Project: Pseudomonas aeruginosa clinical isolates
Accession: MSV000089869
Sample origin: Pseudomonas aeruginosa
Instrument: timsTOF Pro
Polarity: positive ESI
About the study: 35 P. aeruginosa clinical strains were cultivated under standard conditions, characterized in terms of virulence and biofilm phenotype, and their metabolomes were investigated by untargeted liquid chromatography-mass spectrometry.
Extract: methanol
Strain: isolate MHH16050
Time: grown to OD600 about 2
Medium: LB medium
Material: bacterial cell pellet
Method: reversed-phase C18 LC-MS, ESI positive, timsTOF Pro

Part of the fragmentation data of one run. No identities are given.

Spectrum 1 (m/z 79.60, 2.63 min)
# large (above 30% of base peak)
64.71	79.60
# medium (5-30%)
47.85	49.81	61.75	62.75

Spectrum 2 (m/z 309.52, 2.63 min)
# large (above 30% of base peak)
56.83	84.58	84.62	129.28
# medium (5-30%)
55.84	70.69	70.73	72.73	76.63	85.56	87.57	102.44	136.20	239.88

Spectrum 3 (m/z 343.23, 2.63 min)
# large (above 30% of base peak)
70.73	243.87
# medium (5-30%)
55.84	72.73	84.59	86.62	98.48	125.28	129.28	130.22	147.13	169.06	194.90	244.87

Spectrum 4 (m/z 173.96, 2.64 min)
# large (above 30% of base peak)
173.96
# medium (5-30%)
77.64	128.23	130.23	146.12
# small (below 5%)
70.73	84.62	86.62	102.43	103.43	105.41	106.37	129.23	174.02

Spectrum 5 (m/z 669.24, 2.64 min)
# large (above 30% of base peak)
84.58	102.44	240.83	258.84
# medium (5-30%)
56.83	130.22	148.11	167.03	168.00	194.90	212.87	230.85	370.34	388.51

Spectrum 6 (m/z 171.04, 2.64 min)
# large (above 30% of base peak)
74.64	77.64	103.43	129.23	130.23	146.12
# medium (5-30%)
51.85	55.85	75.64	105.40	117.32	128.23	129.22	144.14

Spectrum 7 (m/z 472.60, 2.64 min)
# large (above 30% of base peak)
84.62	86.62	243.87	260.89
# medium (5-30%)
69.74	70.73	84.58	85.61	129.28	130.22	147.13	244.87	343.23	472.60

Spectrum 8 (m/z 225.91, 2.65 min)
# large (above 30% of base peak)
70.73	208.92
# medium (5-30%)
84.62	86.62	125.28	154.09	181.01	209.92	225.91
# small (below 5%)
153.08

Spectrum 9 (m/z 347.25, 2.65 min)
# large (above 30% of base peak)
84.58	86.62	130.22	136.19	147.13	233.86
# medium (5-30%)
60.79	69.74	72.73	131.28	152.08	166.00	215.87	216.85

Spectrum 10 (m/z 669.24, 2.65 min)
# large (above 30% of base peak)
84.58	102.44	148.11	240.82	258.84
# medium (5-30%)
85.56	129.24	130.22	212.87	230.85	276.87	352.21	370.35	388.51

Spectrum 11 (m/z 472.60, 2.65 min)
# large (above 30% of base peak)
70.73	84.62	86.62	243.87	260.89
# medium (5-30%)
72.73	87.61	101.50	129.28	130.22	147.13	148.11	244.87	261.89

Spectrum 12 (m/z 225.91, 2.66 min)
# large (above 30% of base peak)
70.73	208.92
# medium (5-30%)
84.62	86.62	125.27	153.09	181.01	209.92	225.91
# small (below 5%)
129.28	154.09

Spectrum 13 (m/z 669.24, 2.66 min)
# large (above 30% of base peak)
84.58	102.44	258.84
# medium (5-30%)
130.22	148.11	167.02	168.01	212.86	230.85	240.83	259.84	276.87	370.35	388.51

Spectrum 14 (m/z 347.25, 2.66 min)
# large (above 30% of base peak)
84.58	86.62	130.22	147.13	233.86
# medium (5-30%)
60.79	106.40	131.28	136.19	152.08	198.89	215.87	216.85	234.86

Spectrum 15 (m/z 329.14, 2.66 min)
# large (above 30% of base peak)
70.73	229.86
# medium (5-30%)
71.72	72.73	133.21	169.07	212.87
# small (below 5%)
86.62	196.95

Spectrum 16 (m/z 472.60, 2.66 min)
# large (above 30% of base peak)
70.73	84.62	86.62	243.87	260.89
# medium (5-30%)
84.58	129.28	130.22	138.24	147.13	148.11	227.92	244.88	472.60

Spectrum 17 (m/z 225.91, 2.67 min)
# large (above 30% of base peak)
70.73	208.92
# medium (5-30%)
84.62	86.62	125.28	154.09	181.01	209.92	225.91

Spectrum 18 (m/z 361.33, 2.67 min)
# large (above 30% of base peak)
72.73	84.58	88.54	129.24	133.21	173.04
# medium (5-30%)
60.79	70.69	84.62	86.62	182.98	186.96	200.93	243.83

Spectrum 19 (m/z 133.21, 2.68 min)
# large (above 30% of base peak)
86.62
# medium (5-30%)
69.74	87.61

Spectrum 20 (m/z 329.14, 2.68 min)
# large (above 30% of base peak)
70.73	72.73	229.86
# medium (5-30%)
55.85	71.72	84.58	133.21	136.19	169.07	212.87	230.86
# small (below 5%)
110.39

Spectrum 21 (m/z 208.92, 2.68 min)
# large (above 30% of base peak)
70.73	86.62	87.56
# medium (5-30%)
56.83	82.62	93.51	98.48	116.34	121.19	123.31	132.25	177.02	184.83	208.91

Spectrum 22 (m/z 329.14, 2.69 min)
# large (above 30% of base peak)
70.73	229.86
# medium (5-30%)
72.72	87.57	133.21	169.07	196.95	212.87
# small (below 5%)
55.84	71.72	84.62	230.87

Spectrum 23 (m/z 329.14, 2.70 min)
# large (above 30% of base peak)
70.73	229.86
# medium (5-30%)
71.72	72.73	84.58	133.21	169.07	212.87	230.87
# small (below 5%)
55.85	196.95

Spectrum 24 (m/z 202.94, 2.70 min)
# large (above 30% of base peak)
86.62	184.93
# medium (5-30%)
130.23	156.07	157.07	185.93	202.88
# small (below 5%)
88.54	145.99

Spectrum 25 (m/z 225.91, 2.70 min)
# large (above 30% of base peak)
208.92
# medium (5-30%)
70.73	84.62	125.28	181.01	209.92	225.91
# small (below 5%)
154.09

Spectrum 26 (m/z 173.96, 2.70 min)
# large (above 30% of base peak)
173.96
# medium (5-30%)
77.64	102.43	103.43	105.41	128.23	129.23	130.23	146.12
# small (below 5%)
56.83	75.64	91.53	117.32	131.23

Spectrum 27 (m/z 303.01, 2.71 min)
# large (above 30% of base peak)
86.62	133.21	143.20
# medium (5-30%)
72.73	74.65	87.57	144.19	171.04	200.93
# small (below 5%)
110.39	134.20

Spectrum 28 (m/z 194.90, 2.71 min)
# large (above 30% of base peak)
70.73	125.28
# medium (5-30%)
59.75	71.72	84.62	93.53	126.27	138.18	146.12	148.13	149.13	165.05	177.99	194.91

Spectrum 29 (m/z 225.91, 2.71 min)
# large (above 30% of base peak)
208.92
# medium (5-30%)
70.73	84.62	125.27	181.01	209.92	225.91
# small (below 5%)
154.09

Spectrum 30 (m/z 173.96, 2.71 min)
# large (above 30% of base peak)
173.96
# medium (5-30%)
77.64	105.40	128.23	130.23	146.12
# small (below 5%)
51.85	102.43	103.43	104.42	106.42	117.32	129.22	147.12

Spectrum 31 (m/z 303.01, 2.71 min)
# large (above 30% of base peak)
86.62	133.21	143.20
# medium (5-30%)
74.65	87.57	116.31	144.19	200.93
# small (below 5%)
72.72	87.61	171.04

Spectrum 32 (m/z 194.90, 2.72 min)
# large (above 30% of base peak)
125.28
# medium (5-30%)
56.83	70.73	86.62	103.31	122.25	146.12	148.12	149.12	152.14	153.08	194.90
# small (below 5%)
84.58	194.94

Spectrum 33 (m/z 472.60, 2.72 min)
# large (above 30% of base peak)
70.73	84.62	243.87
# medium (5-30%)
84.58	86.62	129.28	130.22	147.13	148.11	244.87	260.89	472.60
# small (below 5%)
72.73

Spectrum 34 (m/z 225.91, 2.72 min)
# large (above 30% of base peak)
208.92
# medium (5-30%)
70.73	84.62	125.28	181.01	209.92	225.91
# small (below 5%)
154.09

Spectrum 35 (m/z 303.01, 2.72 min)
# large (above 30% of base peak)
86.62	133.21	143.20
# medium (5-30%)
74.65	87.57	144.19	171.04
# small (below 5%)
87.61	200.93

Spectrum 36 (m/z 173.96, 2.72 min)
# large (above 30% of base peak)
173.96
# medium (5-30%)
77.64	91.53	105.41	128.23	130.23	146.12
# small (below 5%)
72.73	84.62	102.43	103.43	129.23	129.28	174.02

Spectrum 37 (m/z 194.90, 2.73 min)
# large (above 30% of base peak)
70.73	125.28	148.12
# medium (5-30%)
45.90	55.85	68.73	76.63	84.62	121.19	129.28	146.12	153.09	184.97	194.90

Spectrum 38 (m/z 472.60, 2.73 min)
# large (above 30% of base peak)
70.73	84.62	243.87
# medium (5-30%)
72.72	84.58	86.62	129.28	130.22	147.13	148.11	244.87	260.89	472.60

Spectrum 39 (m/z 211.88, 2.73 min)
# large (above 30% of base peak)
70.73	125.27	194.90
# medium (5-30%)
126.27	153.08	166.04	170.01
# small (below 5%)
195.90

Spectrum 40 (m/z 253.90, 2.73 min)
# large (above 30% of base peak)
70.73	193.96	194.94
# medium (5-30%)
80.62	84.62	98.48	122.32	125.27	166.08	167.06	219.87	253.90
# small (below 5%)
236.88

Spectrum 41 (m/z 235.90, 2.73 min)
# large (above 30% of base peak)
70.73	84.62
# medium (5-30%)
56.83	72.73	84.58	110.39	129.28
# small (below 5%)
130.22

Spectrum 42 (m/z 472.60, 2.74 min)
# large (above 30% of base peak)
70.73	243.87
# medium (5-30%)
72.73	84.58	84.62	86.62	129.28	130.22	147.13	148.11	226.86	244.87	260.89	472.60

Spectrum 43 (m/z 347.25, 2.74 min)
# large (above 30% of base peak)
86.62	131.28	136.19
# medium (5-30%)
56.83	84.58	101.46	106.40	147.13	152.08	198.89	207.89	215.87	216.85	224.88

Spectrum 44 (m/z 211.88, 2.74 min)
# large (above 30% of base peak)
70.73	125.28	194.90
# medium (5-30%)
153.09	195.90	211.88
# small (below 5%)
71.72

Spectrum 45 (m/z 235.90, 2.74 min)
# large (above 30% of base peak)
70.73	84.58	84.62
# medium (5-30%)
55.85	56.83	72.73	85.61	129.28	130.22	138.24	146.12

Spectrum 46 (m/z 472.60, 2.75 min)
# large (above 30% of base peak)
70.73	84.62	86.62	243.87
# medium (5-30%)
84.58	129.28	130.22	147.13	148.11	244.87	260.89	472.60

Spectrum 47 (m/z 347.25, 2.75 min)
# large (above 30% of base peak)
84.58	86.62	131.28
# medium (5-30%)
83.61	87.61	106.40	136.19	152.08	215.87	216.85	224.88	233.86	241.89
# small (below 5%)
196.95

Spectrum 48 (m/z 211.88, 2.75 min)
# large (above 30% of base peak)
70.73	125.28	153.08	194.90
# medium (5-30%)
126.27	166.04	195.90	211.88
# small (below 5%)
96.52	154.08

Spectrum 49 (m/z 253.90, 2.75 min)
# large (above 30% of base peak)
70.73	125.27	193.96	194.94	253.90
# medium (5-30%)
80.62	81.60	97.50	98.48	99.47	110.39	167.06	195.94	236.88

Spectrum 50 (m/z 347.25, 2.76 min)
# large (above 30% of base peak)
86.62	131.28
# medium (5-30%)
60.79	83.61	84.58	106.40	136.19	152.08	207.89	215.87	216.85	224.88	233.86	241.89

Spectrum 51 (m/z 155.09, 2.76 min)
# large (above 30% of base peak)
70.73	82.62	127.28	155.09
# medium (5-30%)
55.85	98.48	99.50	108.42	127.29	134.67
# small (below 5%)
54.83	83.62	99.39	110.38

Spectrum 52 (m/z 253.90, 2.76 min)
# large (above 30% of base peak)
70.73	125.27	167.06	193.96	194.94	253.90
# medium (5-30%)
80.62	84.62	98.48	122.32	191.94	211.92	219.87	236.88

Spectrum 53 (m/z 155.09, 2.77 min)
# large (above 30% of base peak)
70.73	155.09
# medium (5-30%)
55.85	57.82	58.79	82.62	85.57	98.48	99.50	108.42	127.28	128.27
# small (below 5%)
65.74	82.61

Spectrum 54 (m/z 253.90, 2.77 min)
# large (above 30% of base peak)
70.73	193.96	194.94	253.90
# medium (5-30%)
71.72	84.62	98.48	112.39	122.32	125.28	167.06	195.94	236.88
# small (below 5%)
166.08

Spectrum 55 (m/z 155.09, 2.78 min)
# large (above 30% of base peak)
70.73	155.09
# medium (5-30%)
55.84	58.79	82.62	85.57	93.52	99.50	108.42	127.28
# small (below 5%)
55.83	98.48	110.28	153.08

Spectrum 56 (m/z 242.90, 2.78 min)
# large (above 30% of base peak)
70.73	86.62
# medium (5-30%)
56.83	84.62	101.46	129.28	130.25	131.28	147.17	180.98
# small (below 5%)
68.73	69.74	177.50	225.91

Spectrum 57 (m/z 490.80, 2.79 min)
# large (above 30% of base peak)
86.62	227.89	243.83
# medium (5-30%)
70.69	70.73	84.58	87.57	102.44	133.21	202.91	210.89	216.89	225.84	226.82

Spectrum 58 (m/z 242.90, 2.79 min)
# large (above 30% of base peak)
70.73	83.61	84.58	86.62
# medium (5-30%)
56.83	69.74	71.72	82.62	84.62	180.00
# small (below 5%)
87.61	120.32	147.17

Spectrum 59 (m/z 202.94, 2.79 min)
# large (above 30% of base peak)
86.62
# medium (5-30%)
87.61	130.23	184.93	185.93	202.88
# small (below 5%)
63.78	134.67

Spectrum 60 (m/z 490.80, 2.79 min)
# large (above 30% of base peak)
84.58	86.62	227.89	243.84
# medium (5-30%)
70.73	87.57	133.21	199.95	202.91	210.89	215.87	216.89	226.82	244.84
